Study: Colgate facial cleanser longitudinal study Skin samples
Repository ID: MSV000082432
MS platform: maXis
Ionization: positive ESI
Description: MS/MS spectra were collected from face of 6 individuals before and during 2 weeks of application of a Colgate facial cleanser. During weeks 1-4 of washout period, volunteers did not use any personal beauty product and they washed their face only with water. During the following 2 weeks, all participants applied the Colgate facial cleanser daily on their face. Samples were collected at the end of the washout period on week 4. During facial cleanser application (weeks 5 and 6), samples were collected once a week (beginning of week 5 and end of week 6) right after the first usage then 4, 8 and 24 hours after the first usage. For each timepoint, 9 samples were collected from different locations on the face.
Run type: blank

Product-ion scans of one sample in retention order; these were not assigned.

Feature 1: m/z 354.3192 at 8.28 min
331.302 999
331.265 151
135.092 145
193.201 145
223.107 128
332.302 124
349.310 114
147.084 113
111.082 108
95.019 104

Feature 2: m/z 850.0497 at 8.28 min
808.002 999
850.044 360
808.997 235
675.984 194
543.973 149
431.945 104
373.238 98
245.942 79
288.007 79
427.142 77

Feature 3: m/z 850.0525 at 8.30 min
807.999 999
850.047 300
809.014 276
471.965 143
409.931 135
420.248 109
543.959 96
299.947 86
635.959 86
442.273 83

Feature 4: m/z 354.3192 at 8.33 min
354.319 999
331.298 476
313.295 363
332.308 247
147.049 133
251.135 112
319.105 112
115.058 108
247.086 105
225.071 97

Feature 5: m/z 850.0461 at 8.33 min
808.004 999
850.044 402
675.986 138
809.001 103
254.972 96
248.917 72
503.966 58
321.940 54
564.971 53
451.960 51

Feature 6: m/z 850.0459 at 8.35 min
807.999 999
850.046 275
809.009 254
675.977 183
563.966 113
299.925 73
247.937 72
337.158 66
716.031 65
523.966 64

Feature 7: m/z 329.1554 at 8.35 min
329.158 999
327.174 354
240.238 134
191.115 124
189.118 117
291.287 101
125.020 90
240.094 83
305.091 78
207.108 69

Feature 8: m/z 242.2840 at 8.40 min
242.286 999
105.068 127
223.134 118
119.084 108

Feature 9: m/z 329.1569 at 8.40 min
329.160 999
327.170 305
109.065 240
327.341 166
327.259 157
287.055 154
250.113 134
270.168 126
327.141 126
327.233 111

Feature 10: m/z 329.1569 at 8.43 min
329.157 999
273.168 135
233.115 108
198.921 106
83.052 102
164.083 102
327.239 98
235.171 96
250.240 94
181.085 84

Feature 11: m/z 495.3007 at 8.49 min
495.301 999
325.168 119
459.472 100
153.130 76
329.157 74
326.970 72
493.401 63
249.148 62
197.083 58
277.179 58

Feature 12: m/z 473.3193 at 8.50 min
361.192 999
473.324 776
249.066 737
305.133 625
417.262 338
471.328 308
231.058 220
418.254 214
417.386 205
357.253 163

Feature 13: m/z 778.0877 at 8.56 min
693.994 999
778.087 306
736.031 285
561.970 257
292.233 197
327.994 183
285.817 176
695.004 169
313.114 162
355.159 155

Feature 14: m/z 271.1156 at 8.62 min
271.115 999
269.277 471
225.223 325
211.166 274
229.229 261
253.213 236

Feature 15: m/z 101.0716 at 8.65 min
101.070 999
100.113 277
100.076 209
100.426 35

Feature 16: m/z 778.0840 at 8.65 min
693.997 999
736.047 392
778.092 120
561.970 101
175.135 98
500.041 93
347.985 89
376.165 88
117.095 86
204.058 84

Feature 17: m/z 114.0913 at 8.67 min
114.091 999

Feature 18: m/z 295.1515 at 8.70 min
295.154 999
293.140 240
237.110 222
235.130 194
179.109 169
241.153 157
219.179 155
283.050 155
192.107 153
247.964 150

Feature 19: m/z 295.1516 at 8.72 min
295.154 999
237.114 565
164.073 268
187.114 251
293.198 244
161.135 205
277.214 205
277.191 187
235.261 173
261.158 148

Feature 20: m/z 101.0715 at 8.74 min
101.072 999
100.078 529

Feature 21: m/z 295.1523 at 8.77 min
295.152 999
231.102 301
207.108 293
181.084 289
237.107 284
173.101 233
193.121 220
235.125 215
97.064 202
255.138 146

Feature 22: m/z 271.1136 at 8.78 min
153.091 999
149.094 971
271.110 725
180.010 684
155.106 588
125.019 575
139.112 575
231.065 506
143.069 479
269.224 465

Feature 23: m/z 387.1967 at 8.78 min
387.192 999
183.069 245
385.253 233
238.157 206
385.220 178
385.139 149
309.279 130
358.195 119
179.076 112
339.339 103

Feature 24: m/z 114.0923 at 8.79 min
114.092 999
97.063 105

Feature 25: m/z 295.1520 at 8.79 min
295.155 999
293.143 449
124.089 234
279.224 173
177.127 162
239.116 154
189.160 151
167.141 145
197.153 137
177.081 112

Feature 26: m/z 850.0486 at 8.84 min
807.998 999
850.049 378
809.025 132
809.008 106
675.978 104
543.959 94
583.982 67
563.967 67
299.925 58
276.971 49

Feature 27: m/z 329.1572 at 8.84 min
329.157 999
327.249 169
152.085 152
153.129 150
137.098 126
252.231 117
124.082 114
219.091 105
181.081 98
80.946 96

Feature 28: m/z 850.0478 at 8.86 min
808.001 999
850.048 889
809.014 167
675.977 89
563.969 75
245.939 72
431.951 64
342.919 49
388.975 48
299.929 45

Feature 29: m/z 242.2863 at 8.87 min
242.284 999
205.199 118
111.046 115
223.172 101
181.088 89
146.975 86

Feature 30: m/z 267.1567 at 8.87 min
267.155 999
251.186 250
228.234 165
179.070 154
249.101 154
231.137 140

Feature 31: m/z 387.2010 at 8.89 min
387.200 999
385.248 319
179.106 257
385.184 224
255.126 200
181.088 185
341.200 185
290.112 173
277.214 170
195.091 146

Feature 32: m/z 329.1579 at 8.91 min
329.156 999
327.249 694
277.198 359
327.113 326
249.259 301
327.167 244
225.071 215
311.106 153
271.218 120
255.120 54

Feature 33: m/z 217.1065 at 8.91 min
217.106 999
189.055 123
215.139 120
124.081 97

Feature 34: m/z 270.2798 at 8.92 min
270.282 999
93.068 250
205.121 231
230.250 222
211.129 166
214.109 166
251.203 160
187.099 142
251.134 136
179.147 120

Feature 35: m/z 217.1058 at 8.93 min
217.106 999
174.087 237
123.081 148

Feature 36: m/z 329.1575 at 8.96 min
329.158 999
327.259 140
181.126 94
311.191 77
255.119 74
273.086 70
264.155 66
227.089 65
253.150 56
174.993 52

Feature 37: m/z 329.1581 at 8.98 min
251.197 999
327.252 596
95.018 458
216.152 458
131.068 416
327.179 409
197.079 381
267.198 354
291.187 333
109.065 277

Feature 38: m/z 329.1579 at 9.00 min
329.156 999
183.067 273
327.270 196
283.242 180
159.096 158
267.161 126
267.022 117
277.159 113
183.102 110
270.130 101

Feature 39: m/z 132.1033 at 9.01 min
132.102 999
86.098 339
115.962 108
117.773 45

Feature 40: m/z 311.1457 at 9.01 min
309.167 999
235.204 426
155.106 406
253.095 393
265.244 360
273.197 346
139.108 340
219.902 320
293.201 320
149.126 293

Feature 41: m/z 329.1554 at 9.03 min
329.159 999
251.199 173
255.124 151
325.850 124
207.129 97
225.071 97
311.193 97
327.136 97
109.104 93
180.113 87

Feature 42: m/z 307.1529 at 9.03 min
307.154 999
121.016 364
251.122 334
305.135 262
169.088 224
164.082 216
305.186 207
203.177 186
245.105 182
195.097 152

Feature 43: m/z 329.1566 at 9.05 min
253.140 999
179.074 964
327.136 895
271.120 755
312.170 662
167.150 651
263.246 639
327.258 639
269.135 604
199.081 581

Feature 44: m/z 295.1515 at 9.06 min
295.152 999
293.175 298
95.052 236
135.122 234
161.132 193
125.064 159
139.109 157
183.099 154
91.053 149
256.263 131

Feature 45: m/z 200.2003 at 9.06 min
200.202 999
181.158 125

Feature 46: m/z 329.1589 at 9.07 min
329.158 999
327.246 276
183.064 249
327.262 232
137.060 229
237.107 222
169.038 182
293.174 178
130.066 175
207.191 175

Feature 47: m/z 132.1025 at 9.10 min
132.103 999
86.095 640
116.036 54

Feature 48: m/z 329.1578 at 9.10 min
329.157 999
271.116 167
207.134 143
169.084 116
327.146 108
284.149 106
292.206 97
283.155 92
327.187 92
197.074 90

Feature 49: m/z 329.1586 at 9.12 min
329.159 999
181.088 117
123.043 104
124.085 79
289.132 77
119.086 74
282.269 74
207.116 73
235.168 72
258.876 68

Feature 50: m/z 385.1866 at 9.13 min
385.188 999
338.342 561
383.173 358
228.028 350
327.113 312
97.031 299
137.063 291
179.107 282
383.293 278
322.334 274

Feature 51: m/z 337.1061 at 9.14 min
337.104 999
335.217 120
167.180 49
321.317 46
295.128 40
303.307 39
123.040 39
335.286 36
97.063 36
277.166 32

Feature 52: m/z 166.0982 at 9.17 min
166.097 999
124.089 31

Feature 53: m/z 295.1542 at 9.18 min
295.151 999
201.127 327
249.187 238
293.128 230
249.101 227
111.123 215
155.105 197
165.101 197
197.154 163
203.144 163

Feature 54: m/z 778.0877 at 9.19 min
693.994 999
736.030 315
778.081 312
371.107 149
355.067 136
695.010 136
449.949 107
117.097 92
521.135 92
359.036 87

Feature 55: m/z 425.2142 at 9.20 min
423.236 999
113.065 973
119.090 700
169.087 691
212.095 598
325.283 563
195.130 461
338.133 461
299.212 444
307.149 444

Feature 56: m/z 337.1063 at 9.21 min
337.106 999
335.186 83
335.224 52
321.311 50
277.140 47
224.028 37
262.223 36
239.097 35
243.127 30
303.315 30

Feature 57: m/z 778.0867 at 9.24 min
693.992 999
736.042 332
695.001 315
778.086 241
317.938 169
429.940 109
449.965 102
299.056 101
371.108 93
337.939 82

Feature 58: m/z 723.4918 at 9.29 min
663.453 999
664.455 380
439.202 306
607.395 298
685.439 238
495.260 237
440.203 236
551.326 209
383.143 208
327.078 143

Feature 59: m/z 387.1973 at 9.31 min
387.196 999
339.351 201
97.068 198
385.195 181
385.263 177
181.074 174
253.194 140
153.098 138
255.164 123
179.101 121

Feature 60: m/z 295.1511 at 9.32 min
295.151 999
221.127 241
293.170 235
135.113 203
237.117 190
235.138 187
159.091 184
249.181 178
293.140 178
123.111 168

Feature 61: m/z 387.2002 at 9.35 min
387.205 999
385.187 318
385.272 235
163.115 158
385.222 155
119.038 151
340.353 132
161.109 118
341.185 108
110.104 102

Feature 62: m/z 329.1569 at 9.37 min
329.161 999
197.080 153
327.137 126
84.082 108
143.975 91
203.071 91
225.077 91
268.163 83
327.186 77
252.201 72

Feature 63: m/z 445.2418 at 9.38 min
445.247 999
443.341 739
402.971 305
113.057 260
82.992 245
258.149 242
443.181 238
99.043 235
101.070 235
157.085 231

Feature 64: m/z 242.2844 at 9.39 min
242.281 999
187.114 267
221.124 260
181.115 216
197.153 206
163.052 180
113.061 170
226.173 90

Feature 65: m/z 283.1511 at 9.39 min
283.150 999
142.122 352
184.172 341
85.031 318
121.106 310
123.081 283
169.091 249
102.093 237
261.895 237
201.075 210

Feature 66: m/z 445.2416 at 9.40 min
445.242 999
443.342 302
400.255 222
132.104 143
443.238 118
97.102 116
347.121 96
387.177 89
425.198 89
359.018 72

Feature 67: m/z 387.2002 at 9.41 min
387.205 999
385.256 340
385.289 273
168.078 215
165.052 190
238.105 179
341.166 177
99.046 171
212.093 160
283.143 155

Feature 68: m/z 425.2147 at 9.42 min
425.213 999
96.021 594
239.199 594
200.139 579
364.186 565
407.354 521
408.414 521
253.138 500
141.128 434
120.053 413

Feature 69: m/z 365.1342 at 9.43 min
363.159 999
230.212 460
181.077 417
207.064 352
245.114 316
159.121 302
333.195 295
243.094 287
306.134 280
338.135 273

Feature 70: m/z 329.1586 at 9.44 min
329.161 999
154.090 169
97.067 167
167.107 162
164.075 151
270.154 151
269.167 148
271.232 141
327.153 139
157.121 130

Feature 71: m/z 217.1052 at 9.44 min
217.104 999
128.142 107

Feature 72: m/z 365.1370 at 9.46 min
365.139 999
175.133 125
237.106 106
329.175 99
179.144 87
100.108 76
348.272 75
363.330 75
305.137 69
123.041 68

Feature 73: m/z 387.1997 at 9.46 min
387.200 999
123.041 523
283.158 245
256.125 231
113.066 224
145.053 224
157.100 214
385.192 214
339.344 197
239.173 194

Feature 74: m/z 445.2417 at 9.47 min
445.241 999
183.103 477
443.327 444
193.128 407
123.076 354
330.161 296
83.088 284
243.120 275
281.141 275
399.247 271

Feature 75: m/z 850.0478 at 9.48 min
807.999 999
850.048 514
809.005 165
675.979 107
173.155 67
563.961 57
349.257 51
233.177 38
319.937 37
236.960 36

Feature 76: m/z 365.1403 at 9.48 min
365.139 999
307.162 100
237.104 96
102.062 93
331.293 88
309.126 86
109.067 74
249.144 71
87.045 69
307.113 62

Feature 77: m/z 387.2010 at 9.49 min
387.200 999
255.125 201
111.045 198
385.253 198
93.032 171
116.973 171
205.119 155
271.155 146
123.041 128
101.060 116

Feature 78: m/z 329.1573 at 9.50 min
255.125 999
109.097 788
213.123 759
117.051 567
221.110 548
125.061 538
139.076 500
161.131 500
263.880 480
233.114 461

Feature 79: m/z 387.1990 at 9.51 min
387.197 999
283.154 139
155.082 126
369.234 120
293.207 93
385.258 88
101.072 87
339.303 79
369.293 79
371.249 75

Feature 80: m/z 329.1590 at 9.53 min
329.158 999
138.067 128
253.145 126
195.063 117
327.214 113
123.041 111
265.100 100
125.097 95
327.175 87
271.119 86

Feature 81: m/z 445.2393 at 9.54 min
445.240 999
217.084 258
233.160 251
443.303 224
443.190 217
399.239 203
241.146 193
442.215 193
245.218 179
443.333 172

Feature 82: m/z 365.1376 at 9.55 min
365.135 999
363.187 223
363.283 169
99.043 127
118.087 122
177.126 122
121.100 117
215.118 109
192.061 108
259.137 108

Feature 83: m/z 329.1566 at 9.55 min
157.093 999
271.188 833
311.233 802
285.124 677
114.140 645
249.179 541
283.151 541
193.135 489
255.119 489
281.897 489

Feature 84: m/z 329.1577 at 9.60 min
329.157 999
173.100 127
209.121 114
123.044 105
313.184 102
305.977 99
231.213 95
95.049 79
157.095 76
197.077 71

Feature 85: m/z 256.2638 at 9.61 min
256.266 999
139.077 208
191.100 183
214.220 160
233.993 138

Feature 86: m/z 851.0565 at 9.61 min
808.004 999
809.006 230
675.978 175
355.069 164
371.100 147
117.091 143
175.133 114
563.972 95
299.928 87
299.062 87

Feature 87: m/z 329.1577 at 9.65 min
329.158 999
269.179 234
111.044 189
327.143 186
101.057 183
149.059 181
247.131 175
173.082 165
310.160 165
245.116 151

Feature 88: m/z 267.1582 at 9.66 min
110.105 999
185.092 962
249.152 762
191.103 737
210.115 625
123.080 375

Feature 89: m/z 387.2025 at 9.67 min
385.248 999
93.066 940
221.137 916
271.105 904
181.084 832
99.043 821
174.101 797
179.109 797
237.144 797
309.178 797

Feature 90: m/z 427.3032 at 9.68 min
183.061 999
143.103 896
118.120 876
181.082 855
425.372 855
97.064 783
185.116 752
324.185 742
219.136 701
425.287 701

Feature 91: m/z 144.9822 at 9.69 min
144.983 999
121.966 747
102.054 144
103.960 90

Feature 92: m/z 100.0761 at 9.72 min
100.075 999
85.402 46

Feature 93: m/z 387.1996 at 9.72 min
387.197 999
101.072 232
385.302 230
385.253 199
109.027 194
179.067 188
325.322 185
327.151 185
159.117 180
309.173 177

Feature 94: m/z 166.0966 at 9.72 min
166.097 999
165.113 264
165.074 202

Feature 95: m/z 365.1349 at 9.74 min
365.131 999
94.065 149
117.081 138
309.245 135
349.289 122
177.085 118
363.130 109
363.183 109
118.082 107
149.122 107

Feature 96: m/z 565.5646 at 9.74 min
565.559 999
282.279 598
310.306 559
311.312 226
309.321 223
299.309 218
281.296 182
327.327 130
283.290 129
137.063 114

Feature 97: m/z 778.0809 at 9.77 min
693.983 999
778.074 440
694.973 224
736.032 222
561.957 170
737.024 132
449.947 110
429.304 87
273.213 85
243.940 73

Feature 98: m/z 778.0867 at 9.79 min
693.991 999
736.037 302
778.097 256
579.991 147
449.958 140
281.247 111
317.935 80
694.993 76
561.972 69
439.994 68

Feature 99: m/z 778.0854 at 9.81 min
693.996 999
736.039 575
449.963 169
694.989 164
695.029 150
317.934 137
541.973 108
445.119 95
266.934 76
413.325 76

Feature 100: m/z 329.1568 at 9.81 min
329.158 999
253.143 297
327.255 270
311.260 224
327.177 203
195.175 185
255.122 185
244.119 173
251.193 164
221.160 157

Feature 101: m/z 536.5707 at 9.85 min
282.284 999
408.799 275
273.797 239
284.316 239
512.970 236
291.120 228
299.302 228
278.245 211
475.323 207
364.817 203

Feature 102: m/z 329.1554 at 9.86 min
329.159 999
127.111 209
281.208 162
181.046 158
167.107 153
137.052 145
327.080 140
240.881 138
271.162 138
163.077 134

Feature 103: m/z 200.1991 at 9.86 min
159.942 999
156.985 809
96.940 654

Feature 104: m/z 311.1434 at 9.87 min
139.076 999
123.076 962
237.081 939
309.184 926
309.210 831
293.241 698
176.144 674
192.074 662
239.118 626
257.185 614

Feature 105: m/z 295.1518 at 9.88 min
295.152 999
219.139 194
149.132 175
256.257 157
195.095 147
266.042 141
293.168 138
238.117 116
237.112 106
173.154 53

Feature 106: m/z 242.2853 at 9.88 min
242.287 999
123.081 101
224.127 56
185.135 39

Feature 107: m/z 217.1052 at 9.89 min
217.105 999
214.101 126

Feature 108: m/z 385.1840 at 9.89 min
383.168 999
383.299 946
138.061 491
200.985 444
321.334 444
338.344 432
101.071 380
177.093 345
307.237 339
252.129 310

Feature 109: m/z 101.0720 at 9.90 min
101.070 999
100.077 317
100.949 165
100.115 140
101.117 102
100.052 97

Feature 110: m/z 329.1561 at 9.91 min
137.057 999
268.190 591
327.178 521
230.001 512
327.247 460
251.008 452
201.023 426
255.120 374
307.223 374
221.075 356

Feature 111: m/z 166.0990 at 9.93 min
166.096 999
124.092 177
125.083 120
123.085 103
107.059 79

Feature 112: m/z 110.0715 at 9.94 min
110.071 999
100.952 113

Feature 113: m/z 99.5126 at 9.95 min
97.011 999
97.961 561
84.949 383
90.951 103

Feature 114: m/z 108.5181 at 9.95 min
87.004 999

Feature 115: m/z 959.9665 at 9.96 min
959.969 999
957.988 93
718.882 30
501.138 25
684.415 24
341.952 23
895.492 22
923.537 22
452.969 20
704.440 19

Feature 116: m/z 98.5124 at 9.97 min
87.005 999
97.010 287
88.000 263
84.948 250

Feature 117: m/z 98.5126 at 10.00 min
87.005 999
96.010 560
90.946 268
88.004 247

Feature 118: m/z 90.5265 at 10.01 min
88.007 999
87.003 609

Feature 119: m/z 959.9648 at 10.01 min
959.966 999
957.993 58
264.873 56
634.373 42
825.998 33
399.089 30
256.887 28
443.171 25
750.755 25
571.841 24
